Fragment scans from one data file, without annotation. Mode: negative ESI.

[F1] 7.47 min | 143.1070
59.0131 100

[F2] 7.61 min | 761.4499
59.0135 100
60.0173 3
61.9880 36
75.0454 4
167.0706 3
193.0724 3
225.0702 3
225.1474 2
241.0887 7
243.1228 5

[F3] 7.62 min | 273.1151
59.0125 11
79.9559 15
80.9650 100
137.0265 11
159.9725 65
161.9697 62
195.0794 37
229.1206 13
231.1004 13
273.1165 12

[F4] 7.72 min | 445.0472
59.0138 11
60.0152 5
79.9552 6
184.0379 23
185.0323 100
186.0343 9
189.0004 6
241.0880 5
255.0387 58
256.0453 7

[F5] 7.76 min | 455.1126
59.0140 26
61.9893 14
185.1559 18
197.0027 51
211.1349 28
224.9949 28
229.1429 19
427.1145 20
428.1149 18
455.1114 100

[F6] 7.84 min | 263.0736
168.0251 15
185.0961 28
199.1123 20
200.1170 13
219.1774 13
233.0287 20
233.0412 12
234.0338 19
248.0488 15
263.0741 100

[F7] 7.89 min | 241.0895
59.0147 21
62.9625 15
78.9403 15
94.9355 32
110.9127 100
112.9089 15
161.0962 31
184.9857 19
195.1407 9
239.0732 12

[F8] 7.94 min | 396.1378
59.0138 100
61.9883 44
75.0066 32
150.0635 19
167.1429 18
195.0772 18
315.1564 34
316.1140 21

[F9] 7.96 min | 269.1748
59.0132 30
72.9935 30
79.9578 30
92.0487 25
189.0903 22
191.1084 100
205.1582 21
207.1370 59
208.1441 32
225.1857 37

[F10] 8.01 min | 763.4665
59.0136 100
60.0176 4
61.9879 37
133.0889 3
201.1102 3
241.0897 8
242.0970 3
245.1216 3
257.1575 3
263.0710 2

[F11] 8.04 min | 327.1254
59.0139 27
61.9878 9
191.1413 9
225.0599 17
239.0755 29
247.0974 15
253.0907 10
283.1367 35
309.1195 10
327.1262 100

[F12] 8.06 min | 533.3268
59.0137 100
61.9885 11
183.1006 5
209.0831 12
225.0706 11
241.0485 5
243.0699 5

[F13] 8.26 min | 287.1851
59.0132 17
79.9558 8
80.9649 100
82.9601 7
205.1248 12
209.0960 10
241.2165 60
242.2211 18
246.0358 11
285.2046 10

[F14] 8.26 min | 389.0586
59.0142 80
79.9569 100
167.0729 50
200.0023 51
209.1565 30
241.1423 29
325.0922 40
329.1747 38
345.2091 45
346.1432 30

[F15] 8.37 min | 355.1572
59.0129 30
61.9877 9
79.9564 21
253.0916 16
267.1061 8
311.1672 20
312.1710 8
337.1443 9
353.1430 10
355.1561 100

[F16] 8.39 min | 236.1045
94.9360 57
96.9599 100
162.0659 39
176.0817 39
177.0919 97
189.9443 40
190.1308 61
191.1067 48
192.1172 73
193.1610 47

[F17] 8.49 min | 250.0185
59.0127 2
189.1300 4
191.1416 3
205.1598 100
206.1619 18
207.1749 2

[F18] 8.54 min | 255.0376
79.9577 35
110.9119 100
170.9706 29
175.1113 63
177.1284 54
197.0969 24
209.1533 28
213.0209 24
223.0433 41
253.0904 50

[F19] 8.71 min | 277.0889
59.0137 100
60.0173 8
127.1123 10
135.0817 7
162.0759 6
205.1592 36
206.1653 11
221.0263 6
221.1213 6
233.1911 8

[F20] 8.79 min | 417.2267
59.0139 34
61.9869 13
123.0823 10
187.1138 14
189.1252 23
205.1588 100
206.1643 21
215.1512 11
373.2383 28
417.2269 23

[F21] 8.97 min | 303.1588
59.0132 100
79.9568 41
123.0802 19
210.0719 29
222.1040 19
223.1090 22
225.0957 29
259.1343 19
259.1697 54
301.0890 35

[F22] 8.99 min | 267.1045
179.1080 15
189.1264 15
209.0282 31
210.0327 16
221.1544 12
223.0435 46
224.0453 11
237.0598 27
242.0235 16
267.1055 100

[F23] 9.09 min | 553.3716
151.0392 64
195.1004 81
195.1343 35
196.1111 45
207.1011 100
208.1093 36
223.1332 37
380.2475 40
535.3658 42
536.3723 36

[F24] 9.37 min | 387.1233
59.0135 78
61.9895 26
79.9565 100
80.9646 23
355.0903 39
355.1015 49
357.0962 19
357.1146 19
387.1239 45

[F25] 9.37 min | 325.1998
44.9975 17
59.0141 75
79.9596 16
151.0424 16
183.0106 14
245.0953 15
267.1929 16
279.1408 14
281.2487 100
282.2518 13

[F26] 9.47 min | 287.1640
59.0144 100
80.9658 36
207.1426 44
213.0234 39
223.0272 29
227.1415 34
260.0560 29
285.1258 37
285.1484 36
287.1659 62

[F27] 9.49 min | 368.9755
59.0136 100
61.9874 58
73.0287 41
140.0079 31
168.9911 42
240.0999 34
253.0907 31
325.2351 29
367.1507 45
367.1784 31

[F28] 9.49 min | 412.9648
59.0135 66
61.9879 81
168.9886 100
333.2061 21
368.9752 24
411.1956 21
411.2198 22

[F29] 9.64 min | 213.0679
59.0127 5
63.9629 4
79.9573 100
81.9528 7
96.9590 5
194.0698 4

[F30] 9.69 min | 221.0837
59.0130 16
77.1607 9
79.9574 100
96.9601 84
